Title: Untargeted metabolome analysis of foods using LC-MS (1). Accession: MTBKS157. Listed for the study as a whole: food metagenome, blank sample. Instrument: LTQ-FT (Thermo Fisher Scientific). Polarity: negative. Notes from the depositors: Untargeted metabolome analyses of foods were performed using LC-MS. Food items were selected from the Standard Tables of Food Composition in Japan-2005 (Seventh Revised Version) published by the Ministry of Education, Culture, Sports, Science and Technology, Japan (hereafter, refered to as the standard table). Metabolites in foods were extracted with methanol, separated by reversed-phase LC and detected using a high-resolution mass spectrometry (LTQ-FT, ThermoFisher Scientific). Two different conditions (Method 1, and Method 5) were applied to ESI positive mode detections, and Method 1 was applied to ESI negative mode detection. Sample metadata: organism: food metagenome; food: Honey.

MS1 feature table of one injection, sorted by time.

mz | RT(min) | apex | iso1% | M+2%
516.970 | 105.19 | 1.2e4 | - | -
839.157 | 105.19 | 1.2e4 | - | -
846.064 | 105.19 | 1.2e4 | - | -
673.216 | 105.19 | 1.2e4 | - | -
610.737 | 105.19 | 1.2e4 | - | -
563.831 | 105.19 | 1.2e4 | - | -
503.157 | 105.19 | 1.1e4 | - | -
262.857 | 105.19 | 1.0e4 | - | -
1127.625 | 105.19 | 1.0e4 | - | -
481.131 | 105.19 | 1.0e4 | - | -
1122.349 | 105.19 | 9.9e3 | - | -
483.719 | 105.19 | 9.7e3 | - | -
564.860 | 105.19 | 9.4e3 | - | -
552.429 | 105.19 | 9.3e3 | - | -
615.788 | 105.19 | 9.1e3 | - | -
613.688 | 105.19 | 8.9e3 | - | -
560.755 | 105.19 | 8.9e3 | - | -
518.834 | 105.19 | 8.7e3 | - | -
671.959 | 105.19 | 8.6e3 | - | -
634.773 | 105.19 | 8.3e3 | - | -
674.478 | 105.19 | 8.0e3 | - | -
424.951 | 105.19 | 8.0e3 | - | -
557.075 | 105.19 | 7.9e3 | - | -
482.099 | 105.19 | 7.9e3 | - | -
402.811 | 105.19 | 7.8e3 | - | -
559.447 | 105.19 | 7.8e3 | - | -
394.597 | 105.19 | 7.7e3 | - | -
304.867 | 105.19 | 7.4e3 | - | -
1125.861 | 105.19 | 7.2e3 | - | -
694.664 | 105.19 | 7.0e3 | - | -
483.069 | 105.19 | 7.0e3 | - | -
502.211 | 105.19 | 7.0e3 | - | -
550.718 | 105.19 | 6.8e3 | - | -
479.848 | 105.19 | 6.7e3 | - | -
841.118 | 105.19 | 6.4e3 | - | -
434.800 | 105.19 | 6.4e3 | - | -
288.872 | 105.19 | 6.1e3 | - | -
640.656 | 105.19 | 6.0e3 | - | -
190.927 | 105.22 | 3.4e4 | - | -
522.723 | 105.22 | 2.4e4 | - | -
690.521 | 105.22 | 2.1e4 | - | -
613.800 | 105.22 | 1.9e4 | - | -
376.796 | 105.22 | 1.6e4 | - | -
789.166 | 105.22 | 1.5e4 | - | -
552.422 | 105.22 | 1.3e4 | - | -
1104.811 | 105.22 | 1.0e4 | - | -
424.944 | 105.22 | 9.7e3 | - | -
668.650 | 105.22 | 8.8e3 | - | -
394.592 | 105.22 | 8.6e3 | - | -
460.354 | 105.22 | 8.2e3 | - | -
408.785 | 105.22 | 8.1e3 | - | -
502.203 | 105.22 | 7.9e3 | - | -
520.728 | 105.22 | 7.8e3 | - | -
966.112 | 105.22 | 7.8e3 | - | -
532.744 | 105.22 | 7.2e3 | - | -
1353.980 | 105.22 | 6.9e3 | - | -
364.796 | 105.22 | 6.6e3 | - | -
1348.902 | 105.22 | 6.3e3 | - | -
751.766 | 105.22 | 6.2e3 | - | -
625.633 | 105.22 | 6.1e3 | 56 | -
494.729 | 105.22 | 6.0e3 | - | -
628.711 | 105.26 | 2.0e4 | 18 | -
334.861 | 105.26 | 1.7e4 | - | -
335.859 | 105.26 | 8.7e3 | - | -
594.651 | 105.26 | 6.8e3 | - | -
554.712 | 105.26 | 6.6e3 | - | -
482.784 | 105.30 | 3.2e4 | - | -
690.544 | 105.30 | 8.8e3 | - | -
613.817 | 105.30 | 8.3e3 | - | -
190.928 | 105.82 | 6.0e3 | - | -
